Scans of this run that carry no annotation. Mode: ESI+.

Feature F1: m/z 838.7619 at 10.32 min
strong (>30%): 226.9513
medium (5-30%): 130.0030 144.9192 158.9680 211.1964 243.9516 288.9153 306.8995 336.8503 349.9435 361.2299 362.9259 363.1954 384.7576 388.8550 480.5443 485.2072 510.8272 554.8951 560.8875 566.8812 603.8137 604.9828 634.8820 702.8585 713.3022 770.8546 805.3781

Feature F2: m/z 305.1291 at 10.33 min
strong (>30%): 149.1294 165.1301 179.9064 212.2360 213.2460 219.9343 231.0912 247.1634 287.1998 303.1046 303.1777 303.2434

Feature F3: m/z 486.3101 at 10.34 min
strong (>30%): 149.0201 158.9675 161.1652 216.9229 249.3046 263.1040 265.9637 266.2084 282.9499 309.2747 320.1466 341.2325 352.3152 361.1129 374.2261 375.2468 396.8574 398.4406 405.2295 420.8876 429.2690 433.3767 434.1973 440.4140 442.9021 467.3816 483.2658 483.3119

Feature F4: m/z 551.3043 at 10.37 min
strong (>30%): 140.0856 158.9574 159.1155 168.1069 172.1113 184.8968 201.1656 203.1052 226.9477 231.0912 243.9424 244.9224 256.2550 260.1366 262.2547 264.9243 265.9708 268.3001 270.3123 293.1553 340.3578 377.3853 447.3437 482.2683 511.3042 539.2947 543.3641 549.3268

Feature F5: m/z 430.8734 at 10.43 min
strong (>30%): 226.9525
medium (5-30%): 90.9795 135.0027 158.9645 182.9346 220.9531 294.9431 311.2921 320.8743 353.2823 362.9257 363.9384 373.1866 389.2546 397.7409 415.2841 427.3078 428.2910 428.3655 429.1686 429.2784 429.3178

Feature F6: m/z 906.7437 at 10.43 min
strong (>30%): 226.9526
medium (5-30%): 158.9645 219.0995 255.2329 291.1547 300.9808 339.1691 343.1199 345.1317 362.9264 372.1571 430.9145 437.8844 478.1534 489.3130 498.9014 500.3789 522.5922 566.8705 702.8605 703.8673 770.8413 804.8402 838.8554 874.1188 903.5746 904.5530 904.6225

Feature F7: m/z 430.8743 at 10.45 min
strong (>30%): 226.9502
medium (5-30%): 90.9789 133.0882 158.9643 182.9024 226.9891 235.1129 259.1131 288.9282 292.9092 295.0176 297.0924 311.2917 362.2093 362.9225 362.9974 365.0931 384.8503 415.2569 428.2805 428.3166 428.3860 429.1523 429.1812 429.3123

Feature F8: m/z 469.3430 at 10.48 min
strong (>30%): 226.9491 265.9628 427.2805 428.2826 466.5354 467.2373 467.3354 467.5384
medium (5-30%): 116.0509 118.0746 121.1649 129.9870 172.1167 209.1192 218.0171 242.2852 249.1660 264.9239 266.9617 283.1837 286.0607 299.0371 336.9302 348.9536 376.8861 404.2039 439.2906 450.2854

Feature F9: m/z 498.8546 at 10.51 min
strong (>30%): 226.9511 227.9503
medium (5-30%): 107.9695 133.0837 158.9630 202.1598 243.1282 294.9416 295.9549 303.0972 303.2323 308.1516 310.1669 321.8642 330.1237 345.1834 347.9283 362.9292 366.1053 430.9052 439.2903 442.2940 463.2726 495.5635 496.3189 496.4829 496.5666 497.2455

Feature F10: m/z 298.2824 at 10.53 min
strong (>30%): 135.1138 184.8881 185.8872 215.8951 223.9328 223.9953 251.2449 252.8777 257.2717 285.9866 295.2914 296.2921
medium (5-30%): 153.1236 168.1737 233.2283

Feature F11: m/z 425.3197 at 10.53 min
strong (>30%): 95.0880 121.0904 150.0247 161.0993 181.9966 185.1509 254.0582 269.8565 281.1414 287.0813 288.9196 289.1822 358.1010 376.2104 385.1652 386.2296 394.1973 409.2281 421.9407 422.2309 423.2107

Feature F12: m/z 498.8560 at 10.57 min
strong (>30%): 226.9513
medium (5-30%): 184.8887 320.8628 362.9278 457.2826 495.5711 496.3222 496.5744 496.8214 497.2308
weak (<5%): 144.0815 198.0500 265.9607 294.9354 313.0573 313.8076 320.3661 345.1533 353.0985 388.8481 397.2087 410.1496 455.1285 455.3104 463.7737 490.8497 496.2332 497.3497

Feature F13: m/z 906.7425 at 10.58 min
strong (>30%): 226.9523
medium (5-30%): 145.9674 158.9611 256.9585 257.0797 288.9279 294.9268 330.2461 362.9228 375.1760 378.9084 391.2548 397.3475 430.9083 484.3249 492.5440 498.9003 521.9351 522.6004 524.9306 613.3543 681.3958 701.7931 702.8611 770.8505 838.8298 903.5552 904.5641

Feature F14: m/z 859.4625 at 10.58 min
strong (>30%): 441.2978
medium (5-30%): 201.0745 207.1266 209.0584 226.9524 227.1387 243.9508 252.9140 294.9390 315.1626 320.8614 355.0943 381.3370 383.3446 386.8512 430.9123 433.2590 440.2828 441.9791 442.2993 443.3042 460.2062 480.5531 522.5948 523.6018 524.6010 580.8624 634.8732

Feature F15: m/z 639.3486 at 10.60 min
strong (>30%): 131.0814 158.9674 186.0891 187.0698 216.0907 217.1215 260.9162 283.2000 283.2641 304.1440 309.2876 327.2302 362.9252 371.1632 391.2078 407.2936 439.0022 505.8529 564.7946 569.2845 570.2935 579.6213 606.3964 617.9265 633.8962 636.4672 637.4641 637.6391

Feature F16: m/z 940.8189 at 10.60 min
strong (>30%): 226.9503 522.5966 523.5979
medium (5-30%): 200.9533 243.9509 265.9631 283.1531 283.2603 308.8923 314.0334 325.2104 356.2015 362.9221 430.9091 441.2997 462.8312 465.3646 479.3676 519.5582 522.3173 524.3132 524.6030 563.8870 566.8901 656.4678 660.2612 673.8854 683.4025

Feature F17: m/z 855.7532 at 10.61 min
strong (>30%): 441.2963
medium (5-30%): 158.9619 226.9510 228.9659 243.9456 287.1921 345.2386 358.2210 371.1555 424.3181 427.3115 430.9099 436.3878 438.4979 439.2764 442.2988 447.8986 511.8561 522.5954 537.9260 605.9211 712.5192 720.0067 853.6024
weak (<5%): 311.0082 315.1572 455.3106 567.8821

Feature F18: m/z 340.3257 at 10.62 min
strong (>30%): 192.1411 271.1288 274.9824 278.2621 301.0664 338.1685 338.3333

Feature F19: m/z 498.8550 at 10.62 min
strong (>30%): 158.9622 226.9508
medium (5-30%): 90.9787 129.9888 142.0630 165.1063 184.8835 218.2251 221.1034 227.0276 227.9541 227.9850 295.0615 303.2385 320.8636 327.1973 362.9232 429.1777 439.2976 441.2968 457.2396 457.2926 495.5627 496.3399 496.4906 496.8383 497.2683 497.3018

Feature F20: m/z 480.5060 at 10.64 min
strong (>30%): 441.2973
medium (5-30%): 228.2705 242.2830 403.1733 439.2758 442.3000 442.4352 443.3040 477.3190
weak (<5%): 141.1278 157.1754 166.0895 171.0080 177.0161 221.1922 226.9486 243.2859 256.2626 264.1721 338.1978 345.0088 345.9075 368.8584 411.2218 414.2780 476.8260 477.1562 478.2303

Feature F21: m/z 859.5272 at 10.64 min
strong (>30%): 441.2964
medium (5-30%): 226.9500 442.2993 522.5992
weak (<5%): 158.9600 315.1572 362.9222 443.3036 523.6167 855.4679

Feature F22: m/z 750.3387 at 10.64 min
strong (>30%): 709.3782 710.3842 711.3766
medium (5-30%): 226.9466 441.2986 694.3475 695.3391 712.3765 713.3782 746.8306 747.8425
weak (<5%): 225.0382 243.9412 308.8813 328.9357 343.9415 362.9284 377.2404 387.2063 481.8446 612.4571 653.3350 683.4285 693.3411 709.5172 730.4676 731.4932 747.4660

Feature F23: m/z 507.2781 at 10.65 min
strong (>30%): 437.2463 441.2948
medium (5-30%): 158.9665 166.0869 201.1054 221.1418 256.3079 288.9189 306.8900 371.1894 373.2049 427.2833 427.3355 432.3561 433.3870 442.2929 443.3011 447.3331 452.2326 470.3609 482.3252 483.3221 488.7970 504.2961 504.3352 505.3281 505.3638 505.5209

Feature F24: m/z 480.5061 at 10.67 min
strong (>30%): 441.2953
medium (5-30%): 175.9617 256.2623 257.2694 279.1229 403.1777 411.2427 442.3005 443.3064 477.2832
weak (<5%): 89.0758 129.9868 141.1280 214.2548 228.2408 228.2717 229.2340 237.0022 242.2818 259.2635 260.9291 288.9281 297.1198 305.1513 420.2293 442.4611 446.7827 478.3445

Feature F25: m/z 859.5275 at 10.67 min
strong (>30%): 441.2969 442.3015
medium (5-30%): 226.9509 443.3031 859.5348
weak (<5%): 158.9632 243.9401 245.9410 315.1573 438.5088 459.3016 583.8655 857.5010

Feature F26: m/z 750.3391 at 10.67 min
strong (>30%): 709.3784 710.3834 711.3840
medium (5-30%): 226.9553 441.3033 653.3128 683.4304 695.3415 712.3791 713.3861
weak (<5%): 90.9751 158.9670 192.0614 251.1799 281.1144 283.2671 294.9423 297.0203 317.0485 375.1262 496.5890 610.5932 613.3252 639.4147 682.7942 693.3506 746.8377 747.8376

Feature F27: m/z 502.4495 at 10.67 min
strong (>30%): 156.9488 158.9670 175.0233 184.8885 209.1190 252.8757 253.8708 265.1632 292.1536 301.2084 319.1317 333.1274 350.8999 362.9273 364.9523 369.2108 371.1671 388.8526 391.0308 437.2358 441.3027 454.3347 457.2766 459.2210 476.2578 495.2729 500.3348 500.5216

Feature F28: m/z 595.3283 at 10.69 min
strong (>30%): 146.9113 158.9594 184.8935 185.0829 217.0980 226.9518 228.1355 252.8761 256.2668 265.9674 289.2121 294.9285 297.3282 304.9669 320.8615 399.2458 430.9056 472.2665 492.5441 508.3416 525.2900 526.2856 559.5576 575.4846 576.5544 579.5828 591.7321 593.4000

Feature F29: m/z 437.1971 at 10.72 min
strong (>30%): 184.9059 226.9811 252.8979 253.9115 265.9935 301.0104 315.1359 320.9069 331.2093 357.3121 388.8969 393.2695 394.2476 422.4038 434.3268 434.3600 435.2231 435.2552 435.3182

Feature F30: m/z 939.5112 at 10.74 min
strong (>30%): 522.6552 523.6567
medium (5-30%): 226.9780 362.9736 441.3417 524.6631
weak (<5%): 149.1458 214.1916 322.9079 336.9569 354.9247 364.9707 371.2665 403.9930 419.4775 442.3484 447.3339 453.0804 491.2980 518.3726 525.3628 528.3606 639.5468 665.9780 772.9220 832.6888 864.4362 898.5245

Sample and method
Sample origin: Cyanobacteria
Mass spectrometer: maXis
Preparation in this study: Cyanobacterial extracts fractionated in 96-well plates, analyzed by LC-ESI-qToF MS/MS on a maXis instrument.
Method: LC-ESI-qToF MS/MS, maXis
Dataset: Cyanobacteria
Accession: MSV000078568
